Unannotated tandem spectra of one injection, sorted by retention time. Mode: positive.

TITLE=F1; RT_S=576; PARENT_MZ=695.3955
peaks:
695.3942, int 100
639.3361, int 16
693.4750, int 9
621.3298, int 9
593.3313, int 8
227.1217, int 8
693.3923, int 7
565.2584, int 6
513.3668, int 4
317.3213, int 4

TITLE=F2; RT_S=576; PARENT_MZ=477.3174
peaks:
477.3120, int 100
171.0617, int 38
417.2994, int 27
365.1924, int 26
305.1710, int 26
153.0506, int 16
366.1993, int 14
172.0657, int 12
125.0595, int 11
418.2959, int 10

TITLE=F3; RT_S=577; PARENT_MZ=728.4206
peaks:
728.4164, int 100
671.3461, int 28
725.4010, int 18
726.4231, int 14
726.3904, int 12
313.0185, int 11
672.3661, int 11
533.3030, int 9
653.3490, int 9
295.0033, int 8

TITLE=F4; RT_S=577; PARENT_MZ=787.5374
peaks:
787.5451, int 100
505.3324, int 42
389.2490, int 42
447.2950, int 38
244.1657, int 35
784.0562, int 34
215.1455, int 32
186.1220, int 31
233.1688, int 26
737.5020, int 26

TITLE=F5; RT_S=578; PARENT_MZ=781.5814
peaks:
233.1716, int 100
175.1290, int 89
291.2136, int 75
117.0867, int 55
157.1189, int 47
447.2922, int 34
389.2471, int 32
115.0707, int 30
186.1200, int 27
779.4529, int 27

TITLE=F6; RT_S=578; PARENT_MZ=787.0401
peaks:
787.0385, int 100
784.5627, int 34
186.1204, int 33
175.1293, int 32
157.1183, int 31
215.1435, int 30
233.1740, int 26
621.4177, int 25
447.2904, int 24
505.3311, int 22

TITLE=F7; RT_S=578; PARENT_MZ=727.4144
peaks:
727.4153, int 100
724.3880, int 56
725.4019, int 30
723.3975, int 28
671.3457, int 14
672.3460, int 10
365.1394, int 9
337.1023, int 9
366.1914, int 8
724.5128, int 8

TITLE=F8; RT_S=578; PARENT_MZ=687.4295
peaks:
297.0227, int 100
315.0339, int 84
295.0048, int 17
225.0355, int 12
371.0945, int 11
301.0166, int 10
251.0175, int 10
269.0271, int 10
313.0210, int 9
316.0383, int 9

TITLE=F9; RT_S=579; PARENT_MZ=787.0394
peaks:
787.0387, int 100
117.0869, int 30
784.5673, int 27
233.1706, int 27
505.3345, int 26
447.2888, int 26
175.1298, int 25
186.1203, int 23
563.3788, int 23
389.2510, int 22

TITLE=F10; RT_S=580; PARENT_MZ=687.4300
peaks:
297.0227, int 100
315.0326, int 90
225.0366, int 28
371.0958, int 22
251.0156, int 19
427.1582, int 15
298.0254, int 13
269.0267, int 12
316.0365, int 11
249.0001, int 10

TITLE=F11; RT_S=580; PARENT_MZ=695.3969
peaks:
695.3911, int 100
325.1945, int 19
693.4761, int 17
692.4533, int 16
693.6048, int 15
419.2064, int 14
521.2698, int 13
622.3254, int 13
693.3882, int 13
621.3174, int 12

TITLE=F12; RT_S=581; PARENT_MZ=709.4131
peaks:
709.4124, int 100
707.3985, int 38
653.3497, int 9
651.3333, int 5
579.2749, int 5
337.1013, int 5
297.0227, int 3
298.0234, int 3
365.1282, int 3
577.2614, int 3

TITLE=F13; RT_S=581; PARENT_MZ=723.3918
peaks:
723.3932, int 100
667.3280, int 16
611.2645, int 7
721.4138, int 5
668.3320, int 4
333.0349, int 3
621.3271, int 2
337.1035, int 2
593.2567, int 2
721.5112, int 2

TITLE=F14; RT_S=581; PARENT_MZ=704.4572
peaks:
315.0324, int 100
297.0235, int 100
295.0071, int 28
225.0368, int 24
371.0982, int 23
313.0159, int 22
269.0291, int 15
249.0011, int 15
298.0249, int 14
651.3331, int 13

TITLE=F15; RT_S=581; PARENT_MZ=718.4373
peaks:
423.2015, int 100
323.1455, int 44
497.2735, int 34
424.2043, int 29
367.1377, int 28
239.0886, int 26
311.0753, int 25
295.1525, int 21
349.1261, int 21
397.2206, int 21

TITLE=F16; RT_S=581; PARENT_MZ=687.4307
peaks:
297.0209, int 100
315.0314, int 95
249.0018, int 23
295.0099, int 22
313.0159, int 19
301.0139, int 17
371.0951, int 15
207.0269, int 14
223.0188, int 14
339.2821, int 12

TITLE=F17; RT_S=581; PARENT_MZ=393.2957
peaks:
149.0192, int 100
150.0237, int 16
121.0263, int 12
393.2927, int 9
122.0266, int 4
167.0278, int 4
151.0243, int 4
108.0114, int 3
281.1841, int 3
168.0335, int 2

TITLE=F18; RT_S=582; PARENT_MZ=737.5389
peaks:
365.1392, int 100
366.1342, int 38
735.4308, int 32
413.2718, int 29
175.1330, int 25
397.3789, int 19
599.4214, int 13
115.0715, int 13
233.1510, int 13
435.2996, int 13

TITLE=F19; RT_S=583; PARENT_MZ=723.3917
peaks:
723.3915, int 100
337.1009, int 25
721.4144, int 15
413.2659, int 14
667.3245, int 8
668.3324, int 7
611.2537, int 4
621.3200, int 3
593.3263, int 3
411.2801, int 3

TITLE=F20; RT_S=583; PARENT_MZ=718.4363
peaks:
423.1979, int 100
367.1373, int 40
424.2025, int 32
525.2749, int 31
311.0787, int 23
310.9989, int 23
397.2237, int 23
329.0144, int 21
267.0871, int 21
301.0123, int 21

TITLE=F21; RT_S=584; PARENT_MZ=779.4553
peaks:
779.4596, int 100
175.1299, int 45
117.0886, int 37
233.1747, int 33
115.0718, int 21
505.3315, int 18
389.2438, int 12
563.3781, int 12
291.2073, int 10
349.2630, int 10

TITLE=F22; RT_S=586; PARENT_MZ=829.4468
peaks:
829.4458, int 100
827.6207, int 21
309.2736, int 17
826.6083, int 13
215.1265, int 9
315.0873, int 9
827.5352, int 9
337.0996, int 8
416.3620, int 8
203.1797, int 8

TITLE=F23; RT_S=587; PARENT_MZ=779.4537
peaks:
779.4540, int 100
115.0732, int 14
175.1340, int 11
233.1771, int 11
777.5649, int 10
117.0878, int 9
505.3332, int 8
447.2905, int 8
679.4604, int 7
777.4484, int 7

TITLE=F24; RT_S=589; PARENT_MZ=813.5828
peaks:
233.1741, int 100
175.1294, int 86
291.2188, int 56
813.5871, int 43
273.1833, int 42
117.0870, int 42
215.1426, int 38
465.3389, int 34
407.3004, int 33
186.1196, int 30

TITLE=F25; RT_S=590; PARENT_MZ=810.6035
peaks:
175.1303, int 100
233.1728, int 70
117.0867, int 59
291.2155, int 31
349.2572, int 28
367.2654, int 24
810.6046, int 22
157.1179, int 22
234.1765, int 18
563.3715, int 18

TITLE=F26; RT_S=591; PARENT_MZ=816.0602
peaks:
816.0598, int 100
813.5905, int 47
505.3322, int 39
175.1284, int 32
233.1712, int 30
563.3727, int 27
813.0787, int 27
447.2919, int 25
157.1169, int 24
244.1613, int 23

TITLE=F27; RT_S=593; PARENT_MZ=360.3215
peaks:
105.0300, int 100
163.0708, int 61
106.0335, int 25
184.2014, int 7
136.0291, int 7
165.0863, int 6
164.0509, int 6
268.3023, int 5
358.2109, int 5

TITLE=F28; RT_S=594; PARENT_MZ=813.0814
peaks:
233.1712, int 100
175.1301, int 93
186.1210, int 81
244.1640, int 72
117.0871, int 62
215.1421, int 62
813.0797, int 61
157.1189, int 50
291.2143, int 47
447.2910, int 45

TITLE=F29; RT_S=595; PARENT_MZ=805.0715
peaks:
175.1301, int 100
233.1713, int 57
291.2164, int 40
447.2907, int 38
117.0844, int 34
157.1179, int 33
803.4566, int 22
262.1888, int 21
801.5392, int 17
523.3799, int 16

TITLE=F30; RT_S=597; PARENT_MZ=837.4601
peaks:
837.4637, int 100
835.5768, int 8
835.6246, int 7
163.0712, int 7
782.3953, int 7
736.3805, int 7
781.3854, int 6
835.4309, int 6
381.2602, int 6
337.1016, int 6

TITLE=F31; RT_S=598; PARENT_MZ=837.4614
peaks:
837.4642, int 100
707.3880, int 13
835.5825, int 11
735.4020, int 8
175.1280, int 7
835.4493, int 7
173.1150, int 6
835.7819, int 6
492.3807, int 6
834.6430, int 6

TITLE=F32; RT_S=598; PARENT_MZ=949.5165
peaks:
949.5142, int 100
293.2042, int 14
947.7007, int 11
293.2762, int 10
337.1046, int 10
410.2570, int 10
692.1693, int 9
227.1646, int 9
573.2286, int 9
519.3737, int 9

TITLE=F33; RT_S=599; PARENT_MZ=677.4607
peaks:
365.1360, int 100
337.0993, int 49
677.4623, int 48
366.1371, int 26
674.5338, int 9
338.1062, int 9
489.3487, int 8
367.1403, int 6
97.0657, int 6
377.1873, int 5

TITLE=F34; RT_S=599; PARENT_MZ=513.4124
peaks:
513.4118, int 100
215.1002, int 7
229.1506, int 7
511.3961, int 6
143.0678, int 5
147.1128, int 5
316.2510, int 4
95.0766, int 4
128.0567, int 4
209.1193, int 4

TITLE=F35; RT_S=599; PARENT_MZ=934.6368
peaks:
527.3015, int 100
637.2975, int 67
693.3618, int 66
749.4265, int 60
581.2399, int 57
471.2359, int 57
732.4186, int 38
731.4172, int 38
415.1733, int 37
750.4242, int 36

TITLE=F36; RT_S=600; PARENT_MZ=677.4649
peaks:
365.1353, int 100
677.4613, int 58
337.1005, int 43
366.1384, int 24
675.4632, int 9
674.5168, int 6
338.0993, int 6
421.2122, int 6
309.2744, int 6
239.0905, int 5

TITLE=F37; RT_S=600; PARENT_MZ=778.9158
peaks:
776.6223, int 100
775.5876, int 86
233.1720, int 77
175.1262, int 64
775.4463, int 51
465.3644, int 49
389.2586, int 47
177.1092, int 46
365.1346, int 45
775.4869, int 42

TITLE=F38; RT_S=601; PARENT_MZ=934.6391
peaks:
415.1777, int 100
527.2913, int 72
467.0870, int 67
163.0741, int 57
640.4296, int 55
694.3602, int 53
143.1055, int 51
931.7368, int 50
303.0469, int 50
932.6808, int 49

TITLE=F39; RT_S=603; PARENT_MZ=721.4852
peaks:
721.4918, int 100
718.5230, int 9
151.1049, int 8
719.5074, int 7
147.0720, int 6
534.3862, int 6
533.3766, int 6
154.0940, int 6
511.3988, int 6
717.5082, int 6

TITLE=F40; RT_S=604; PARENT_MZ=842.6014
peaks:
233.1714, int 100
842.6017, int 90
838.4615, int 74
839.4615, int 48
215.1401, int 38
117.0863, int 36
349.2578, int 35
175.1306, int 32
737.5030, int 31
273.1828, int 31

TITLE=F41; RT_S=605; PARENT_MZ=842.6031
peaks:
175.1307, int 100
842.6014, int 70
839.4643, int 68
233.1726, int 60
838.4639, int 58
186.1204, int 46
505.3361, int 42
291.2170, int 42
157.1180, int 36
839.6197, int 35

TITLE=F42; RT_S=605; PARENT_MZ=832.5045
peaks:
639.3358, int 100
537.2666, int 95
538.2729, int 38
640.3353, int 36
175.1304, int 23
481.2018, int 21
233.1778, int 19
433.1472, int 19
437.2115, int 18
435.2014, int 17

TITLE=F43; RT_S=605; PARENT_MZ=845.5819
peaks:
845.5818, int 100
842.0949, int 48
175.1302, int 44
843.1105, int 43
842.6044, int 41
186.1232, int 38
563.3765, int 38
215.1429, int 35
843.6121, int 31
621.4188, int 30

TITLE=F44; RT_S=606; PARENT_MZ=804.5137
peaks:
355.0258, int 100
341.0124, int 42
801.5450, int 37
801.0461, int 32
359.0215, int 28
356.0303, int 21
471.1411, int 19
411.0895, int 19
736.5376, int 18
800.5516, int 15

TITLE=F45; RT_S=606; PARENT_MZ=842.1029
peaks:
838.4658, int 100
175.1284, int 98
233.1729, int 93
842.1080, int 85
839.4597, int 81
117.0873, int 56
244.1635, int 53
215.1431, int 43
186.1221, int 42
505.3333, int 40

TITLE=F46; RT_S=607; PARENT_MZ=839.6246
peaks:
837.4593, int 100
175.1297, int 19
233.1719, int 14
157.1187, int 9
349.2560, int 8
215.1408, int 8
291.2166, int 8
839.6267, int 8
117.0873, int 8
389.2524, int 6

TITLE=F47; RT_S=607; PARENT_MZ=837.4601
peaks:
837.4607, int 100
835.4805, int 14
233.1732, int 14
175.1302, int 12
117.0870, int 9
115.0713, int 7
157.1182, int 7
291.2144, int 5
367.2708, int 4
538.2770, int 3

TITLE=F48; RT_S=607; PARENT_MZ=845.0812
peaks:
845.0839, int 100
842.6023, int 46
186.1204, int 31
215.1420, int 25
842.1003, int 23
157.1189, int 22
843.1024, int 21
505.3341, int 21
175.1283, int 20
447.2932, int 20

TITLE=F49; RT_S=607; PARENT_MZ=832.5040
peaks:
537.2685, int 100
639.3385, int 48
481.2048, int 31
538.2736, int 28
640.3365, int 27
435.2010, int 23
407.1357, int 17
175.1294, int 16
351.0627, int 13
117.0880, int 11

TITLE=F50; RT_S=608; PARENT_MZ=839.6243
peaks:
837.4593, int 100
233.1728, int 32
175.1288, int 26
291.2145, int 17
157.1186, int 14
215.1440, int 14
186.1205, int 14
117.0861, int 13
447.2901, int 11
839.6191, int 11

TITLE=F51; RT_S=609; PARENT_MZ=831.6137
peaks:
639.3356, int 100
117.0869, int 52
537.2719, int 48
611.3444, int 43
175.1283, int 39
233.1747, int 37
829.6199, int 35
640.3474, int 32
157.1206, int 21
538.2667, int 17

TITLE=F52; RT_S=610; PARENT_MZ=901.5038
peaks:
901.4992, int 100
845.4402, int 4
899.7561, int 4
897.5955, int 4
899.6506, int 4
898.5600, int 4
477.1348, int 4
147.1095, int 4
307.2636, int 3
634.3065, int 3

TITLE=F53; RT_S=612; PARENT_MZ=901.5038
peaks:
901.5010, int 100
635.3420, int 5
897.6569, int 4
617.4876, int 3
615.4625, int 3
303.2221, int 3
259.2068, int 3
898.5601, int 3
591.4641, int 3
375.2666, int 3

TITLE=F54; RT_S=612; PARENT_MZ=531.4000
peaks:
275.1593, int 100
529.3814, int 14
276.1679, int 9
173.9699, int 8
249.1860, int 6
249.1454, int 6
371.2386, int 6
275.2188, int 6
164.1055, int 6
269.1369, int 5

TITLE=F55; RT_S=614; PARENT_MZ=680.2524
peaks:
365.1346, int 100
337.1022, int 46
366.1338, int 16
338.1045, int 11
308.1500, int 6
678.5910, int 4
298.2618, int 4
367.1401, int 4
519.3606, int 3
309.2745, int 3

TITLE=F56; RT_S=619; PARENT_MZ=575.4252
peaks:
319.1866, int 100
575.4194, int 56
317.1670, int 25
320.1867, int 20
573.4146, int 12
365.1351, int 10
337.1020, int 8
93.0627, int 7
261.1167, int 7
295.2187, int 6

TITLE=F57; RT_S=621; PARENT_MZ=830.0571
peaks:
517.3798, int 100
830.0583, int 79
827.5751, int 71
828.0828, int 39
519.3574, int 37
337.1073, int 33
175.1283, int 28
827.6317, int 27
206.1336, int 24
157.1170, int 23

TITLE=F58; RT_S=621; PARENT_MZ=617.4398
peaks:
617.4366, int 100
615.4341, int 27
333.1658, int 22
614.4431, int 19
99.0385, int 15
335.1776, int 13
361.2311, int 13
334.1691, int 12
570.7151, int 11
615.3923, int 11

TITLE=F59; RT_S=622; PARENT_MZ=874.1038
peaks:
874.0989, int 100
871.6229, int 48
872.1292, int 42
871.1239, int 41
117.0866, int 34
273.1858, int 33
679.4622, int 22
175.1279, int 21
563.3743, int 21
157.1179, int 21

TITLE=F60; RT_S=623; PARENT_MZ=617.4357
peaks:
617.4423, int 100
615.4301, int 31
614.4301, int 17
333.1661, int 12
335.1808, int 9
309.2712, int 9
331.1523, int 6
332.1508, int 6
205.0832, int 6
459.3371, int 6

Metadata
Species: Homo sapiens
Instrument: maXis
Study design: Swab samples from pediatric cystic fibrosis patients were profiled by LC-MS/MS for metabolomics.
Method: maXis LC-MS/MS
Clinical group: pediatric cystic fibrosis
Data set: Pediatric CF samples
MassIVE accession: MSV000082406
